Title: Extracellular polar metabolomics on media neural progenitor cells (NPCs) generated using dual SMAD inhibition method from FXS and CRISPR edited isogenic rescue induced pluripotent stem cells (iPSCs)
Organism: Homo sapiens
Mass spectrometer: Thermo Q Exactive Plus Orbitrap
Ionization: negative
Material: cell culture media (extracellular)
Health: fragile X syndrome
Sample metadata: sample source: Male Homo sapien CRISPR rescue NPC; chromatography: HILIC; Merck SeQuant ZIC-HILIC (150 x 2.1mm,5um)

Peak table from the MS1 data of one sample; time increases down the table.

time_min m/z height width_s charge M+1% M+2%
9.81 89.013 1.2e5 4 - - -
9.81 199.062 1.1e5 23 - - -
9.81 118.003 1.1e5 9 - - -
9.81 84.019 1.1e5 6 - - -
9.81 162.030 1.1e5 6 - - -
9.81 182.046 1.1e5 10 - - -
9.81 142.040 1.1e5 4 - - -
9.81 170.046 9.9e4 6 - - -
9.81 149.035 9.5e4 13 - - -
9.81 151.061 9.4e4 6 - - -
9.81 190.061 9.0e4 6 - - -
9.81 165.066 9.0e4 95 - - -
9.81 104.024 9.0e4 6 - - -
9.81 153.030 8.7e4 21 - - -
9.81 79.029 8.4e4 6 - - -
9.81 155.045 8.4e4 16 - - -
9.81 167.057 8.4e4 11 - - -
9.81 217.072 8.3e4 6 - - -
9.81 141.066 8.3e4 39 - - -
9.81 215.093 8.1e4 6 - - -
9.81 242.068 7.4e4 4 - - -
9.81 137.046 7.4e4 11 - - -
9.81 115.050 7.3e4 9 - - -
9.81 93.044 6.8e4 10 - - -
9.81 96.044 6.3e4 13 - - -
9.81 108.032 6.2e4 6 - - -
9.81 153.066 6.2e4 6 - - -
9.81 231.100 6.0e4 6 - - -
9.84 128.932 8.2e5 174 - - -
9.84 74.023 5.0e5 21 - - -
9.84 76.003 1.2e5 6 - - -
9.86 193.090 6.7e4 26 - - -
9.86 175.953 6.1e4 26 - - -
9.88 155.946 5.4e5 128 1 12 -
9.91 96.976 7.7e5 6 - - -
9.91 182.996 1.1e5 27 - - -
9.93 87.007 7.9e5 21 - - -
9.93 91.029 7.6e5 7 - - -
9.93 152.985 4.4e5 13 - - -
9.93 212.057 9.9e4 21 - - -
9.93 170.081 8.6e4 82 - - -
9.93 169.061 6.3e4 7 - - -
9.93 252.930 6.1e4 114 - - -
9.94 252.100 9.9e4 28 - - -
9.96 163.049 6.9e4 19 - - -
9.98 174.961 2.3e5 118 - - -
9.98 265.093 7.2e4 33 - - -
10.00 241.980 1.0e5 12 - - -
10.00 75.993 6.9e4 79 - - -
10.03 233.086 2.0e5 34 1 16 -
10.03 94.976 1.4e5 6 - - -
10.03 134.071 1.4e5 13 - - -
10.03 140.045 9.0e4 23 - - -
10.03 84.019 8.8e4 10 - - -
10.03 155.045 8.2e4 30 - - -
10.03 96.044 7.8e4 32 - - -
10.05 91.029 7.0e5 11 - - -
10.05 251.097 3.6e5 30 - - -
10.05 79.029 8.0e4 7 - - -
10.05 117.054 7.4e4 33 - - -
10.08 121.040 7.0e5 10 - - -
10.08 194.939 1.8e5 119 - - -
10.08 94.976 1.4e5 11 - - -
10.08 132.019 1.1e5 14 - - -
10.08 191.093 1.0e5 30 - - -
10.08 176.046 9.2e4 22 - - -
10.08 170.046 8.6e4 27 - - -
10.08 213.078 8.4e4 22 - - -
10.08 217.072 8.3e4 13 - - -
10.08 117.045 7.5e4 13 - - -
10.08 135.019 7.2e4 20 - - -
10.10 119.060 1.1e5 22 - - -
10.10 180.957 9.7e4 112 - - -
10.10 154.086 8.4e4 108 - - -
10.10 182.046 7.5e4 26 - - -
10.10 78.958 7.5e4 86 - - -
10.10 155.035 6.9e4 13 - - -
10.15 234.921 2.6e5 130 - - -
10.15 137.046 7.3e4 23 - - -
10.17 121.040 7.5e5 13 1 9 -
10.17 94.003 2.0e5 13 - - -
10.17 134.959 1.3e5 121 - - -
10.17 213.984 1.1e5 14 - - -
10.17 104.024 9.7e4 11 - - -
10.17 165.077 9.6e4 33 - - -
10.17 177.041 9.3e4 20 - - -
10.17 153.030 8.8e4 30 - - -
10.17 181.013 8.4e4 16 - - -
10.17 172.051 8.2e4 10 - - -
10.17 156.951 8.0e4 42 - - -
10.17 162.030 7.7e4 7 - - -
10.17 98.035 7.5e4 7 - - -
10.17 134.972 7.4e4 24 - - -
10.17 94.040 7.4e4 7 - - -
10.17 93.044 6.9e4 14 - - -
10.17 152.034 6.2e4 43 - - -
10.17 137.071 6.1e4 6 - - -
10.20 169.051 9.0e4 14 - - -
10.20 158.035 8.8e4 14 - - -
10.22 181.050 6.2e4 20 - - -
10.24 427.061 1.1e5 30 - - -
10.24 231.941 1.0e5 11 - - -
10.24 79.956 6.5e4 17 - - -
10.27 96.976 7.5e5 11 - - -
10.27 421.066 1.0e5 13 1 13 -
10.27 164.071 9.3e4 81 - - -
10.27 132.983 7.6e4 36 - - -
10.27 180.066 7.2e4 13 - - -
10.27 233.924 3.8e5 134 - - -
10.29 148.062 1.7e5 23 - - -
10.29 120.019 1.6e5 7 - - -
10.29 108.032 7.4e4 9 - - -
10.29 111.044 6.8e4 61 - - -
10.29 93.000 6.6e4 11 - - -
10.29 303.083 6.2e4 11 - - -
10.31 94.976 1.7e5 11 - - -
10.31 95.012 1.0e5 43 - - -
10.34 219.562 6.5e5 13 2 20 -
10.34 311.902 1.4e5 119 - - -
10.34 171.077 6.7e4 10 - - -
10.34 153.055 6.1e4 6 - - -
10.34 425.081 7.0e4 37 1 16 -
10.36 96.976 7.1e5 13 - - -
10.36 185.154 6.3e4 33 - - -
10.39 94.992 4.1e5 42 - - -
10.39 328.925 1.6e5 121 1 20 -
10.39 136.006 6.6e4 12 - - -
10.41 134.972 8.6e4 26 - - -
10.41 212.937 8.3e4 50 - - -
10.41 158.126 7.7e4 13 - - -
10.41 150.055 7.4e4 37 - - -
10.43 91.029 8.2e5 14 - - -
10.43 133.050 5.9e5 46 - - -
10.43 146.054 1.5e5 19 - - -
10.43 205.072 1.1e5 14 - - -
10.43 158.035 1.0e5 6 - - -
10.43 151.061 9.2e4 39 - - -
10.43 203.093 9.1e4 14 - - -
10.43 243.040 8.2e4 9 - - -
10.43 162.959 7.3e4 24 - - -
10.43 153.066 6.3e4 26 - - -
10.46 156.943 3.7e5 125 - - -
10.46 199.062 9.6e4 12 - - -
10.46 149.035 8.1e4 19 - - -
10.48 194.905 3.2e5 142 - - -
10.48 134.041 7.7e4 57 - - -
10.53 168.980 2.9e5 12 - - -
10.53 94.976 1.5e5 14 - - -
10.53 157.030 6.4e4 33 - - -
10.53 91.039 6.0e4 35 - - -
10.55 370.869 1.6e5 50 - - -
10.55 148.961 8.5e4 60 - - -
10.55 152.970 7.4e4 63 - - -
10.55 78.973 7.3e4 7 - - -
10.56 392.863 7.5e4 90 - - -
10.58 94.992 4.4e5 12 - - -
10.58 97.028 3.8e5 7 - - -
10.58 312.899 1.2e5 51 - - -
10.58 172.964 8.6e4 6 - - -
10.60 94.976 1.1e5 6 - - -
10.63 310.902 6.8e5 119 - - -
10.63 293.891 2.0e5 118 - - -
10.63 185.046 8.2e4 14 - - -
10.63 182.046 7.4e4 14 - - -
10.63 187.097 7.2e4 33 - - -
10.63 153.030 6.9e4 6 - - -
10.63 176.082 6.5e4 7 - - -
10.63 76.003 6.2e4 6 - - -
10.65 124.006 3.0e5 10 - - -
10.65 94.971 1.5e5 7 - - -
10.65 377.086 1.4e5 4 - - -
10.65 166.017 1.2e5 19 - - -
10.65 172.949 7.6e4 6 - - -
10.67 294.888 1.5e5 59 - - -
10.67 95.012 1.1e5 10 - - -
10.70 74.989 6.5e4 6 - - -
10.70 158.126 6.1e4 12 - - -
10.72 94.992 4.5e5 12 - - -
10.72 200.986 4.4e5 12 - - -
10.72 259.013 1.0e5 33 - - -
10.72 142.980 9.0e4 6 - - -
10.72 411.090 7.0e4 56 - - -
10.72 152.034 6.3e4 14 - - -
10.75 135.011 1.1e5 47 - - -
10.75 209.934 1.0e5 49 - - -
10.75 117.054 6.6e4 33 - - -
10.75 544.847 7.8e4 7 1 29 18
10.77 484.880 8.5e5 6 1 25 18
10.77 288.950 7.4e5 8 - - -
10.77 135.944 7.1e5 13 - - -
10.77 137.939 2.9e5 9 - - -
10.77 116.927 2.4e5 147 - - -
10.77 388.892 2.1e5 6 1 24 17
10.77 366.927 1.8e5 7 1 17 8
10.77 562.858 1.8e5 6 1 38 25
10.77 139.006 1.7e5 60 - - -
10.77 210.972 1.6e5 10 - - -
10.77 287.953 1.6e5 8 - - -
10.77 138.030 1.5e5 17 - - -
10.77 466.869 1.5e5 7 1 27 18
